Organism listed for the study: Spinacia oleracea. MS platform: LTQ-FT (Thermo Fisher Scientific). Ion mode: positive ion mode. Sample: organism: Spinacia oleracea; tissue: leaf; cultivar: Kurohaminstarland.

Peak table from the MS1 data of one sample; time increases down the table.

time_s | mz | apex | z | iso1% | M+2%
1046 | 425.252 | 9.4e3 | - | - | -
1046 | 394.871 | 9.0e3 | - | - | -
1046 | 614.232 | 8.8e3 | - | - | -
1048 | 540.613 | 2.6e4 | - | - | -
1048 | 1062.471 | 2.6e4 | 2 | 109 | -
1048 | 394.878 | 9.8e3 | - | - | -
1049 | 708.984 | 2.5e4 | - | - | -
1049 | 691.064 | 1.5e4 | - | - | -
1049 | 690.219 | 1.1e4 | - | - | -
1049 | 205.096 | 9.6e3 | - | - | -
1051 | 605.283 | 1.3e4 | - | - | -
1051 | 710.194 | 8.9e3 | - | - | -
1051 | 521.203 | 8.1e3 | - | - | -
1053 | 614.262 | 2.3e4 | - | - | -
1053 | 789.760 | 1.8e4 | - | - | -
1053 | 425.263 | 1.7e4 | - | - | -
1055 | 409.188 | 2.0e4 | - | - | -
1055 | 206.100 | 1.7e4 | - | - | -
1055 | 789.789 | 1.4e4 | - | - | -
1055 | 460.720 | 1.1e4 | - | - | -
1055 | 502.601 | 1.1e4 | - | - | -
1055 | 905.356 | 8.9e3 | - | - | -
1055 | 502.590 | 8.5e3 | - | - | -
1056 | 791.643 | 2.8e4 | 2 | 65 | -
1056 | 791.393 | 2.4e4 | 2 | 99 | -
1056 | 1305.788 | 1.7e4 | - | - | -
1058 | 593.199 | 3.1e4 | 1 | 31 | -
1058 | 1382.043 | 1.4e4 | - | - | -
1058 | 573.266 | 1.1e4 | - | - | -
1058 | 633.701 | 9.3e3 | - | - | -
1061 | 389.108 | 2.1e4 | - | - | -
1061 | 406.135 | 1.2e4 | - | - | -
1063 | 503.215 | 1.2e4 | - | - | -
1063 | 425.248 | 1.1e4 | - | - | -
1063 | 469.354 | 8.8e3 | - | - | -
1063 | 249.206 | 8.0e3 | - | - | -
1065 | 691.022 | 1.6e4 | - | - | -
1065 | 614.244 | 1.6e4 | - | - | -
1067 | 386.202 | 8.7e3 | - | - | -
1069 | 236.184 | 1.6e4 | - | - | -
1069 | 707.593 | 1.3e4 | - | - | -
1069 | 308.001 | 8.2e3 | - | - | -
1071 | 707.844 | 1.7e4 | - | - | -
1071 | 614.275 | 1.2e4 | - | - | -
1071 | 552.850 | 9.3e3 | - | - | -
1071 | 789.774 | 8.6e3 | - | - | -
1071 | 425.270 | 7.9e3 | - | - | -
1072 | 774.244 | 1.7e4 | 1 | 28 | -
1072 | 614.265 | 1.6e4 | - | - | -
1072 | 473.202 | 1.4e4 | - | - | -
1072 | 541.279 | 1.1e4 | - | - | -
1072 | 567.705 | 9.0e3 | - | - | -
1072 | 460.699 | 8.7e3 | - | - | -
1074 | 1095.077 | 1.4e4 | 1 | 52 | -
1074 | 1095.879 | 1.4e4 | - | - | -
1074 | 1095.477 | 1.3e4 | - | - | -
1074 | 824.287 | 1.1e4 | - | - | -
1074 | 308.001 | 8.7e3 | - | - | -
1076 | 1095.678 | 1.2e4 | - | - | -
1076 | 394.869 | 9.5e3 | - | - | -
1078 | 350.117 | 2.0e4 | - | - | -
1078 | 1120.733 | 9.5e3 | - | - | -
1080 | 791.546 | 3.2e4 | - | - | -
1080 | 791.295 | 2.4e4 | 2 | 89 | -
1080 | 791.044 | 1.6e4 | - | - | -
1080 | 792.046 | 1.4e4 | - | - | -
1080 | 541.282 | 8.4e3 | - | - | -
1081 | 379.039 | 2.4e4 | - | - | -
1081 | 1135.324 | 1.4e4 | 1 | 55 | -
1081 | 789.786 | 8.3e3 | - | - | -
1083 | 657.168 | 1.8e4 | - | - | -
1083 | 489.775 | 9.4e3 | - | - | -
1085 | 1106.479 | 8.3e3 | - | - | -
1089 | 1118.726 | 3.0e4 | - | - | -
1089 | 1105.623 | 9.9e3 | - | - | -
1091 | 288.134 | 2.0e4 | - | - | -
1092 | 645.251 | 3.0e4 | - | - | -
1094 | 695.950 | 3.0e4 | - | - | -
1094 | 579.959 | 2.8e4 | 3 | 60 | -
1094 | 696.150 | 1.9e4 | - | - | -
1094 | 695.549 | 1.6e4 | - | - | -
1094 | 696.351 | 1.6e4 | - | - | -
1094 | 551.353 | 1.4e4 | 2 | 62 | -
1094 | 579.791 | 1.3e4 | 3 | 146 | -
1096 | 540.613 | 3.1e4 | - | - | -
1096 | 1303.381 | 2.3e4 | 1 | 64 | -
1096 | 394.892 | 1.1e4 | - | - | -
1098 | 268.082 | 2.1e4 | - | - | -
1102 | 457.112 | 2.0e4 | - | - | -
1102 | 369.166 | 1.3e4 | - | - | -
1104 | 1112.086 | 2.5e4 | - | - | -
1104 | 1111.884 | 2.4e4 | - | - | -
1105 | 1112.286 | 1.9e4 | - | - | -
1105 | 460.677 | 1.2e4 | - | - | -
1105 | 552.803 | 9.5e3 | - | - | -
1105 | 308.001 | 8.2e3 | - | - | -
1107 | 440.149 | 3.0e4 | 1 | 22 | -
1107 | 236.184 | 1.9e4 | - | - | -
1107 | 309.998 | 8.6e3 | - | - | -
1109 | 614.246 | 1.8e4 | - | - | -
1109 | 963.362 | 1.4e4 | 3 | 138 | -
1109 | 1123.681 | 1.4e4 | - | - | -
1109 | 425.249 | 1.2e4 | - | - | -
1109 | 1105.606 | 1.1e4 | - | - | -
1109 | 1381.988 | 9.9e3 | - | - | -
1111 | 1119.729 | 2.2e4 | - | - | -
1111 | 818.272 | 1.2e4 | 1 | 48 | -
1111 | 591.172 | 1.0e4 | - | - | -
1111 | 964.698 | 8.5e3 | - | - | -
1111 | 249.206 | 8.1e3 | - | - | -
1113 | 394.869 | 1.3e4 | - | - | -
1115 | 350.117 | 2.0e4 | 1 | 26 | -
1115 | 686.039 | 1.5e4 | - | - | -
1115 | 588.178 | 1.2e4 | - | - | -
1115 | 588.035 | 1.0e4 | - | - | -
1116 | 1117.493 | 1.9e4 | - | - | -
1116 | 368.565 | 8.0e3 | - | - | -
1118 | 332.151 | 3.0e4 | 3 | 53 | -
1118 | 691.013 | 2.8e4 | - | - | -
1118 | 614.235 | 2.8e4 | - | - | -
1118 | 552.813 | 2.7e4 | - | - | -
1118 | 789.728 | 2.3e4 | - | - | -
1118 | 165.742 | 2.2e4 | - | - | -
1118 | 170.414 | 2.1e4 | - | - | -
1118 | 1118.093 | 2.0e4 | - | - | -
1118 | 425.243 | 1.9e4 | - | - | -
1118 | 502.559 | 1.7e4 | - | - | -
1118 | 460.682 | 1.7e4 | - | - | -
1118 | 921.340 | 1.6e4 | - | - | -
1118 | 341.160 | 1.6e4 | - | - | -
1118 | 368.545 | 1.1e4 | - | - | -
1118 | 588.319 | 9.9e3 | - | - | -
1118 | 266.233 | 9.0e3 | - | - | -
1118 | 539.616 | 8.9e3 | - | - | -
1119 | 573.314 | 2.3e4 | - | - | -
1119 | 789.766 | 2.1e4 | - | - | -
1119 | 614.274 | 2.1e4 | - | - | -
1119 | 614.266 | 2.1e4 | - | - | -
1119 | 1117.690 | 1.8e4 | - | - | -
1119 | 394.883 | 1.7e4 | - | - | -
1119 | 552.847 | 1.6e4 | - | - | -
1119 | 460.708 | 1.4e4 | - | - | -
1119 | 1117.291 | 9.0e3 | - | - | -
1119 | 179.866 | 8.6e3 | - | - | -
1119 | 269.796 | 8.1e3 | - | - | -
1119 | 215.845 | 7.9e3 | - | - | -
1121 | 607.203 | 3.2e4 | - | - | -
1121 | 801.247 | 1.3e4 | - | - | -
1121 | 309.998 | 1.1e4 | - | - | -
1122 | 368.554 | 9.8e3 | - | - | -
1124 | 406.165 | 2.2e4 | - | - | -
1126 | 425.253 | 1.2e4 | - | - | -
1126 | 541.282 | 1.2e4 | - | - | -
1127 | 700.361 | 2.7e4 | - | - | -
1127 | 932.477 | 1.1e4 | - | - | -
1129 | 789.750 | 3.1e4 | - | - | -
1129 | 349.581 | 2.8e4 | - | - | -
1129 | 1048.774 | 2.8e4 | 3 | 111 | -
1129 | 394.888 | 2.7e4 | - | - | -
1129 | 552.842 | 2.7e4 | - | - | -
1129 | 1382.025 | 2.4e4 | - | - | -
1129 | 502.582 | 2.3e4 | - | - | -
1129 | 460.701 | 2.3e4 | - | - | -
1129 | 1105.634 | 2.2e4 | - | - | -
1129 | 425.263 | 2.2e4 | - | - | -
1129 | 921.367 | 2.1e4 | - | - | -
1129 | 691.019 | 1.9e4 | - | - | -
1129 | 269.801 | 1.8e4 | - | - | -
1129 | 236.184 | 1.8e4 | - | - | -
1129 | 1048.939 | 1.8e4 | 2 | 115 | -
1129 | 539.607 | 1.7e4 | - | - | -
1129 | 552.820 | 1.7e4 | - | - | -
1129 | 524.875 | 1.7e4 | - | - | -
1129 | 1049.551 | 1.7e4 | - | - | -
1129 | 786.543 | 1.7e4 | 2 | 151 | -
1129 | 394.892 | 1.6e4 | - | - | -
1129 | 539.587 | 1.6e4 | - | - | -
1129 | 359.731 | 1.6e4 | - | - | -
1129 | 394.876 | 1.6e4 | - | - | -
1129 | 215.841 | 1.6e4 | - | - | -
1129 | 368.563 | 1.6e4 | - | - | -
1129 | 502.565 | 1.5e4 | - | - | -
1129 | 359.739 | 1.5e4 | - | - | -
1129 | 349.573 | 1.4e4 | - | - | -
1129 | 215.843 | 1.3e4 | - | - | -
1129 | 269.799 | 1.2e4 | - | - | -
1129 | 154.173 | 1.1e4 | - | - | -
1129 | 179.868 | 1.1e4 | - | - | -
1129 | 359.727 | 1.1e4 | - | - | -
1129 | 349.469 | 1.1e4 | - | - | -
1129 | 179.869 | 1.0e4 | - | - | -
1129 | 425.269 | 1.0e4 | - | - | -
1129 | 154.173 | 1.0e4 | - | - | -
1129 | 345.529 | 9.8e3 | - | - | -
1129 | 134.902 | 8.8e3 | - | - | -
1129 | 134.901 | 8.6e3 | - | - | -
1129 | 179.868 | 8.6e3 | - | - | -
1129 | 345.519 | 8.1e3 | - | - | -
1129 | 325.192 | 8.0e3 | - | - | -
1131 | 607.204 | 3.1e4 | - | - | -
1131 | 552.830 | 2.9e4 | - | - | -
1131 | 502.574 | 2.5e4 | - | - | -
1131 | 394.880 | 2.3e4 | - | - | -
1131 | 425.257 | 2.1e4 | - | - | -
1131 | 1048.629 | 1.9e4 | 3 | 144 | -
1131 | 460.694 | 1.8e4 | - | - | -
1131 | 1051.044 | 1.7e4 | 3 | 149 | -
1131 | 368.557 | 1.4e4 | - | - | -
1131 | 394.871 | 1.4e4 | - | - | -
1131 | 1171.343 | 1.2e4 | - | - | -
1131 | 460.688 | 1.2e4 | - | - | -
1131 | 269.804 | 1.1e4 | - | - | -
1131 | 345.523 | 1.1e4 | - | - | -
1131 | 368.550 | 1.0e4 | - | - | -
1131 | 657.216 | 9.4e3 | - | - | -
1131 | 340.830 | 8.6e3 | - | - | -
1133 | 406.165 | 2.5e4 | 1 | 26 | 23
1133 | 789.741 | 1.6e4 | - | - | -
1133 | 249.206 | 8.1e3 | - | - | -
1135 | 635.144 | 2.2e4 | - | - | -
1135 | 634.945 | 1.8e4 | - | - | -
1138 | 812.420 | 1.1e4 | - | - | -
1138 | 308.001 | 8.5e3 | - | - | -
1140 | 471.187 | 2.3e4 | - | - | -
1140 | 502.597 | 1.1e4 | - | - | -
1140 | 394.899 | 1.0e4 | - | - | -
1140 | 819.220 | 9.0e3 | - | - | -
1140 | 1125.528 | 8.0e3 | 2 | 90 | -
1142 | 451.164 | 2.3e4 | - | - | -
1142 | 236.184 | 1.8e4 | - | - | -
1142 | 552.847 | 1.3e4 | - | - | -
1142 | 469.175 | 1.2e4 | - | - | -
1142 | 613.217 | 1.1e4 | - | - | -
1142 | 502.589 | 1.0e4 | - | - | -
1142 | 1105.679 | 1.0e4 | - | - | -
1142 | 669.184 | 9.4e3 | - | - | -
1142 | 460.714 | 9.3e3 | - | - | -
1144 | 691.066 | 1.9e4 | - | - | -
1144 | 614.283 | 1.7e4 | - | - | -
1144 | 782.058 | 1.7e4 | 3 | 92 | -
1144 | 552.857 | 1.5e4 | - | - | -
1144 | 1382.088 | 1.1e4 | - | - | -
1145 | 1172.581 | 1.5e4 | 2 | 115 | -
1145 | 1103.706 | 1.2e4 | - | - | -
1147 | 381.036 | 1.0e4 | - | - | -
1151 | 691.008 | 1.3e4 | - | - | -
1151 | 1123.682 | 1.1e4 | 1 | 82 | 28
1151 | 1120.733 | 9.5e3 | - | - | -
1153 | 540.614 | 2.8e4 | - | - | -
1153 | 614.857 | 2.3e4 | 2 | 71 | -
1153 | 308.001 | 8.7e3 | - | - | -
1155 | 598.467 | 2.1e4 | - | - | -
1155 | 598.324 | 1.6e4 | - | - | -
1155 | 1067.139 | 1.2e4 | 3 | 194 | -
1155 | 541.282 | 1.1e4 | - | - | -
1155 | 1001.037 | 1.0e4 | - | - | -
1155 | 394.876 | 9.3e3 | - | - | -
1156 | 598.610 | 2.5e4 | - | - | -
1156 | 523.659 | 8.7e3 | - | - | -
1158 | 521.525 | 3.1e4 | - | - | -
1158 | 347.808 | 3.0e4 | - | - | -
1158 | 350.117 | 2.6e4 | 1 | 22 | -
1158 | 789.766 | 2.3e4 | - | - | -
1158 | 521.875 | 1.8e4 | - | - | -
1158 | 502.584 | 1.8e4 | - | - | -
1158 | 359.734 | 1.7e4 | - | - | -
1158 | 394.897 | 1.7e4 | - | - | -
1158 | 521.708 | 1.6e4 | - | - | -
1158 | 269.801 | 1.5e4 | - | - | -
1158 | 502.569 | 1.4e4 | - | - | -
1158 | 691.069 | 1.3e4 | - | - | -
1158 | 179.868 | 1.3e4 | - | - | -
1158 | 1044.295 | 1.2e4 | - | - | -
1158 | 215.840 | 1.0e4 | - | - | -
1158 | 1043.445 | 1.0e4 | 3 | 124 | -
1158 | 1049.392 | 1.0e4 | - | - | -
1158 | 345.524 | 9.1e3 | - | - | -
1158 | 593.821 | 8.0e3 | - | - | -
1160 | 614.244 | 2.9e4 | - | - | -
1160 | 594.898 | 2.9e4 | - | - | -
1160 | 789.731 | 2.7e4 | - | - | -
1160 | 743.118 | 2.6e4 | - | - | -
1160 | 691.015 | 2.4e4 | - | - | -
1160 | 394.871 | 2.4e4 | - | - | -
1160 | 751.247 | 2.4e4 | 1 | 46 | -
1160 | 1381.993 | 2.3e4 | - | - | -
1160 | 552.813 | 2.2e4 | - | - | -
1160 | 552.819 | 2.1e4 | - | - | -
1160 | 743.370 | 2.0e4 | - | - | -
1160 | 614.237 | 1.9e4 | - | - | -
1160 | 425.244 | 1.9e4 | - | - | -
1160 | 394.881 | 1.8e4 | - | - | -
1160 | 988.371 | 1.7e4 | 3 | 100 | -
1160 | 460.680 | 1.7e4 | - | - | -
1160 | 269.803 | 1.7e4 | - | - | -
1160 | 215.841 | 1.6e4 | - | - | -
1160 | 539.596 | 1.6e4 | - | - | -
1160 | 539.604 | 1.6e4 | - | - | -
1160 | 502.561 | 1.6e4 | - | - | -
1160 | 425.255 | 1.5e4 | - | - | -
1160 | 698.378 | 1.4e4 | - | - | -
1160 | 359.738 | 1.4e4 | - | - | -
1160 | 460.688 | 1.3e4 | - | - | -
1160 | 539.586 | 1.3e4 | - | - | -
1160 | 368.547 | 1.3e4 | - | - | -
1160 | 742.868 | 1.3e4 | - | - | -
1160 | 521.188 | 1.3e4 | - | - | -
1160 | 425.250 | 1.1e4 | - | - | -
1160 | 179.870 | 1.0e4 | - | - | -
1160 | 345.512 | 9.6e3 | - | - | -
1160 | 368.560 | 7.9e3 | - | - | -
1162 | 614.253 | 2.7e4 | - | - | -
1162 | 594.496 | 2.1e4 | - | - | -
1162 | 582.277 | 2.0e4 | - | - | -
1162 | 595.097 | 1.9e4 | - | - | -
1162 | 502.574 | 1.6e4 | - | - | -
1163 | 1081.732 | 2.7e4 | - | - | -
1163 | 420.187 | 2.6e4 | - | - | -
1163 | 889.264 | 2.0e4 | 1 | 33 | -
1165 | 1082.065 | 2.5e4 | - | - | -
1165 | 1082.399 | 1.5e4 | - | - | -
1165 | 712.304 | 1.3e4 | - | - | -
1165 | 321.155 | 1.0e4 | - | - | -
1167 | 695.277 | 1.6e4 | - | - | -
1167 | 1120.732 | 1.2e4 | - | - | -
1167 | 810.889 | 1.1e4 | - | - | -
1167 | 552.823 | 9.4e3 | - | - | -
1169 | 541.282 | 1.2e4 | - | - | -
1169 | 469.355 | 1.0e4 | - | - | -
1171 | 308.001 | 8.0e3 | - | - | -
1173 | 540.613 | 2.8e4 | - | - | -
1173 | 1024.045 | 1.7e4 | 3 | 197 | -
1173 | 1048.721 | 9.6e3 | - | - | -
1175 | 1049.390 | 7.9e3 | - | - | -
1177 | 302.124 | 1.7e4 | - | - | -
1177 | 1006.377 | 1.7e4 | 3 | 121 | -
1177 | 460.683 | 9.5e3 | - | - | -
1178 | 236.184 | 2.2e4 | - | - | -
1178 | 732.373 | 1.7e4 | - | - | -
1178 | 968.364 | 9.2e3 | 3 | 142 | -
1178 | 1124.685 | 8.1e3 | - | - | -
1180 | 609.219 | 3.2e4 | - | - | -
1180 | 732.673 | 2.5e4 | - | - | -
1180 | 350.117 | 2.1e4 | - | - | -
1180 | 995.269 | 1.7e4 | - | - | -
1180 | 732.473 | 1.3e4 | - | - | -
1180 | 1103.706 | 1.3e4 | 1 | 26 | -
1180 | 610.562 | 8.0e3 | - | - | -
1182 | 486.219 | 2.7e4 | - | - | -
1182 | 610.729 | 1.5e4 | - | - | -
1182 | 915.340 | 9.8e3 | - | - | -
1182 | 460.696 | 9.7e3 | - | - | -
1182 | 541.282 | 8.2e3 | - | - | -
1184 | 732.573 | 2.6e4 | - | - | -
1184 | 610.644 | 1.5e4 | - | - | -
1184 | 819.221 | 1.5e4 | - | - | -
1184 | 666.158 | 1.4e4 | - | - | -
1184 | 502.587 | 1.1e4 | - | - | -
1184 | 610.479 | 9.8e3 | - | - | -
1184 | 813.747 | 9.8e3 | 3 | 106 | -
1186 | 791.601 | 2.7e4 | - | - | -
1186 | 565.860 | 2.5e4 | - | - | -
1186 | 792.201 | 2.4e4 | - | - | -
1186 | 659.668 | 2.3e4 | - | - | -
1186 | 791.399 | 1.8e4 | 1 | 58 | -
1186 | 1105.658 | 1.6e4 | - | - | -
1186 | 666.066 | 1.6e4 | - | - | -
1186 | 666.249 | 1.3e4 | - | - | -
1186 | 309.998 | 1.0e4 | - | - | -
1186 | 308.001 | 9.8e3 | - | - | -
1188 | 565.717 | 2.3e4 | - | - | -
1188 | 665.883 | 1.6e4 | - | - | -
1188 | 521.203 | 1.4e4 | - | - | -
1188 | 536.198 | 1.3e4 | - | - | -
1190 | 691.063 | 2.8e4 | - | - | -
1191 | 460.691 | 2.9e4 | - | - | -
1191 | 988.379 | 2.8e4 | - | - | -
1191 | 1059.991 | 1.8e4 | - | - | -
1191 | 707.371 | 1.7e4 | - | - | -
1191 | 785.520 | 1.6e4 | - | - | -
1191 | 813.637 | 1.5e4 | - | - | -
1191 | 642.883 | 1.3e4 | - | - | -
1193 | 425.256 | 2.7e4 | - | - | -
1193 | 394.898 | 2.1e4 | - | - | -
1193 | 269.799 | 2.1e4 | - | - | -
1193 | 368.561 | 2.0e4 | - | - | -
1193 | 744.049 | 1.6e4 | - | - | -
1193 | 368.568 | 1.4e4 | - | - | -
1193 | 345.526 | 1.3e4 | - | - | -
1193 | 345.521 | 1.2e4 | - | - | -
1193 | 1107.316 | 1.0e4 | - | - | -
1193 | 983.083 | 9.1e3 | - | - | -
1193 | 307.132 | 8.3e3 | - | - | -
1195 | 502.559 | 3.0e4 | - | - | -
1195 | 394.866 | 2.8e4 | - | - | -
1195 | 539.602 | 2.6e4 | - | - | -
1195 | 394.872 | 2.5e4 | - | - | -
1195 | 359.730 | 2.5e4 | - | - | -
1195 | 425.243 | 2.4e4 | - | - | -
1195 | 539.586 | 2.1e4 | - | - | -
